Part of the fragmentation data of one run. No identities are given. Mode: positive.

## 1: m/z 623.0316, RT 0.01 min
623.032 100%
540.006 99%
477.989 41%
558.017 34%
393.970 24%
475.994 24%
455.987 19%
413.977 15%
415.973 14%
331.954 13%
541.009 10%
351.960 9%
289.943 8%
457.982 6%
353.954 5%
478.988 5%
559.020 5%
290.928 4%

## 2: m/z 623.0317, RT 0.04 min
623.031 100%
540.006 99%
477.989 39%
558.016 35%
393.971 24%
475.994 23%
455.987 19%
413.977 14%
415.972 14%
331.954 13%
541.008 12%
351.961 8%
289.944 7%
457.984 6%
353.956 5%
269.937 5%
559.022 5%
373.966 4%

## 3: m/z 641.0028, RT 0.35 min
602.019 100%
640.995 36%
372.956 17%
440.793 17%
489.876 16%
579.901 16%
603.068 16%

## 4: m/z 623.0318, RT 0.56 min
540.006 100%
623.031 93%
477.989 41%
558.017 35%
475.994 22%
393.970 22%
455.987 22%
413.977 15%
415.972 13%
331.953 12%
541.009 12%
351.960 9%
457.982 7%
289.943 6%
478.988 5%
395.965 5%
269.938 5%
353.956 5%

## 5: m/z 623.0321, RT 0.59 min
623.032 100%
540.006 99%
477.989 39%
558.016 36%
475.992 21%
393.970 21%
455.987 20%
413.977 14%
415.971 13%
541.008 12%
331.953 12%
351.960 8%
289.943 8%
457.982 7%
478.989 5%
287.947 5%
559.018 4%
333.948 4%

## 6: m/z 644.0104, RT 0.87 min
191.075 100%
644.009 52%
219.083 25%
226.951 21%
327.052 20%
207.052 15%
359.171 13%
158.964 9%
192.081 8%
200.040 7%
235.057 7%
427.149 5%
387.171 5%
343.021 5%
220.083 4%
159.047 4%
242.929 4%
208.053 3%

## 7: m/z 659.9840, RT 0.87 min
191.077 100%
219.082 44%
226.953 28%
327.051 24%
207.051 23%
359.163 18%
387.170 13%
427.149 10%
177.061 9%
242.924 8%
259.068 6%
158.967 6%
192.082 6%
200.042 5%
455.160 5%
343.021 5%
362.922 4%
328.059 4%

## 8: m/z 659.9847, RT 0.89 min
191.075 100%
219.083 63%
226.950 42%
327.051 40%
207.050 33%
242.923 22%
158.964 14%
387.171 12%
359.164 12%
362.929 10%
343.026 9%
235.053 9%
427.146 8%
355.057 8%
378.898 7%
200.039 7%
177.061 6%
259.064 6%

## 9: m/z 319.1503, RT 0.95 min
229.118 100%
319.149 82%
228.111 33%
200.116 17%
137.070 15%
139.085 14%
227.140 13%
230.121 10%
317.171 7%
138.078 7%
211.109 7%
283.129 5%
151.086 4%
213.086 4%
201.122 4%
182.104 4%
149.071 3%
195.076 3%

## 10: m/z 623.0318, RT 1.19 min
623.032 100%
540.006 93%
477.989 37%
558.017 33%
475.994 21%
393.970 20%
455.987 20%
413.977 13%
415.973 12%
331.954 11%
541.009 10%
351.961 8%
457.983 6%
289.944 6%
395.968 4%
559.021 4%
353.955 4%
478.990 4%

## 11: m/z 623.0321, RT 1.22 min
623.031 100%
540.006 99%
477.990 35%
558.016 32%
475.993 22%
393.971 20%
455.988 20%
413.978 14%
415.974 13%
541.009 12%
331.954 9%
351.962 9%
289.943 7%
457.985 6%
290.928 5%
353.957 4%
333.950 4%
395.968 4%

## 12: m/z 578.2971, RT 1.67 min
226.113 100%
317.116 41%
227.115 20%
230.049 18%
272.119 16%
217.083 14%
258.101 14%
224.096 7%
273.119 7%
244.094 6%
318.120 6%
187.108 6%
224.117 5%
289.124 5%
157.018 4%
219.043 4%
193.040 4%
176.034 4%

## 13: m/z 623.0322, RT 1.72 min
540.006 100%
623.032 97%
477.990 41%
558.017 34%
475.994 25%
393.971 24%
455.987 21%
413.977 15%
415.971 12%
541.008 12%
331.954 12%
351.960 10%
457.982 7%
289.944 7%
353.956 5%
291.938 5%
373.964 4%
287.948 4%

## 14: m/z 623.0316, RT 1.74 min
540.008 100%
623.033 93%
477.991 38%
558.018 32%
475.995 22%
455.989 21%
393.972 19%
413.978 15%
415.974 15%
331.954 12%
541.010 12%
289.943 8%
351.959 8%
457.984 6%
287.949 5%
395.970 5%
329.958 5%
290.929 5%

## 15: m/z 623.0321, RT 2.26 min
623.032 100%
540.006 94%
477.989 35%
558.016 34%
393.971 22%
475.994 21%
455.987 20%
415.972 15%
413.977 14%
331.954 12%
541.010 11%
351.960 9%
457.983 7%
289.943 6%
395.966 5%
353.957 4%
291.939 4%
287.947 4%

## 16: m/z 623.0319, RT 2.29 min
540.006 100%
623.032 97%
477.991 38%
558.017 32%
475.994 21%
393.971 20%
455.986 18%
413.978 14%
415.973 13%
541.009 12%
331.954 10%
351.960 9%
289.943 8%
457.983 7%
395.967 5%
290.928 4%
478.989 4%
353.957 4%

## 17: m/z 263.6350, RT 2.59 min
110.071 100%
227.115 68%
209.102 22%
166.061 10%
143.118 9%
181.107 8%
156.078 7%
244.166 7%
251.148 7%
102.057 7%
228.116 6%
111.073 5%
169.063 4%
234.123 4%
157.132 3%
130.088 3%
226.156 3%
136.087 3%

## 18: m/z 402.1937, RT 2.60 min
240.020 100%
156.982 76%
148.061 66%
218.982 57%
373.171 40%
217.084 35%
200.973 33%
226.002 31%
245.077 26%
174.993 26%
181.134 25%
355.165 24%
240.130 24%
268.011 24%
185.091 22%
300.007 21%
235.091 21%
202.987 20%

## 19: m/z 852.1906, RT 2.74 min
231.170 100%
622.029 43%
232.173 14%
229.154 13%
623.032 5%
185.164 4%
118.088 3%
213.158 2%

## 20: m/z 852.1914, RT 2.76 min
231.170 100%
622.027 37%
232.172 13%
229.152 8%
623.029 6%
185.163 6%
233.177 3%

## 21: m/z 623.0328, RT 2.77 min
540.005 100%
623.031 93%
477.988 37%
558.015 32%
475.992 23%
393.970 21%
455.986 19%
413.977 14%
415.971 13%
331.954 12%
541.006 10%
351.959 9%
289.943 7%
457.982 6%
269.936 5%
478.986 4%
287.947 4%
373.964 4%

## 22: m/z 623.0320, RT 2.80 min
623.031 100%
540.007 93%
477.989 36%
558.018 33%
475.994 22%
393.971 19%
455.988 19%
415.972 14%
413.977 13%
541.009 11%
331.955 10%
351.961 9%
289.943 6%
353.957 5%
457.984 5%
395.967 5%
478.986 4%
559.019 4%

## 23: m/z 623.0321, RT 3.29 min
540.006 100%
623.032 98%
477.989 39%
558.017 33%
393.971 24%
475.994 22%
455.988 19%
415.973 14%
413.977 14%
541.008 12%
331.954 12%
351.959 10%
457.984 6%
289.944 6%
478.987 5%
559.019 4%
353.955 4%
291.939 4%

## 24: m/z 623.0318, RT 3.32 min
540.005 100%
623.032 98%
477.989 39%
558.017 34%
393.971 22%
475.993 21%
455.987 20%
413.977 14%
415.972 13%
331.954 11%
541.010 11%
351.959 8%
289.944 7%
457.983 6%
478.989 5%
353.955 5%
287.949 5%
373.964 4%

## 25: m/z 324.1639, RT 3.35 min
272.136 100%
273.137 14%
213.086 10%
229.154 10%
200.150 8%
255.107 8%
183.148 7%
271.150 5%
110.070 4%
183.126 4%
227.117 4%
254.125 4%
129.101 4%
195.075 3%
210.089 3%
112.087 3%
311.183 3%
174.134 3%

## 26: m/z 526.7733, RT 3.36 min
203.102 100%
110.071 37%
341.217 31%
223.156 28%
251.151 22%
361.196 16%
129.102 13%
240.133 13%
227.112 13%
244.171 10%
317.148 10%
226.117 9%
169.130 8%
187.077 8%
178.133 8%
526.769 7%
239.158 6%
340.206 6%

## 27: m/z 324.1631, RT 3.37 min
272.135 100%
273.138 11%
200.151 9%
213.087 9%
229.154 9%
183.148 7%
255.109 6%
271.151 5%
112.087 5%
227.112 4%
210.088 4%
178.089 3%
183.123 3%
195.078 3%
292.161 3%
174.135 3%
157.109 3%
254.125 3%

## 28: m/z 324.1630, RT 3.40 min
272.135 100%
273.139 13%
229.155 9%
200.150 8%
213.087 8%
183.149 7%
183.123 6%
255.110 6%
271.150 6%
112.086 4%
178.090 4%
210.088 4%
227.113 3%
269.160 3%
254.124 3%
195.076 3%
245.147 3%
244.142 3%

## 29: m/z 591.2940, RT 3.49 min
332.145 100%
223.155 35%
251.151 27%
235.092 23%
185.092 21%
591.292 21%
361.196 15%
110.071 13%
333.149 13%
157.097 10%
379.208 10%
424.719 9%
314.134 7%
240.135 6%
425.219 5%
226.118 5%
501.233 5%
376.188 5%

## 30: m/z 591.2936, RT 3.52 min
332.146 100%
223.155 48%
251.151 34%
185.091 28%
235.093 26%
333.149 21%
110.071 18%
591.293 17%
361.196 16%
379.208 10%
157.096 10%
129.101 9%
178.133 8%
187.106 7%
501.220 7%
424.721 7%
314.137 6%
240.134 6%

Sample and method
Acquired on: maXis
Extract: methanol-water (4:1)
Time: day 6
Run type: medium control
Medium: BHI broth, anaerobic
Title: C.acnes and S.aureus BHI coculture
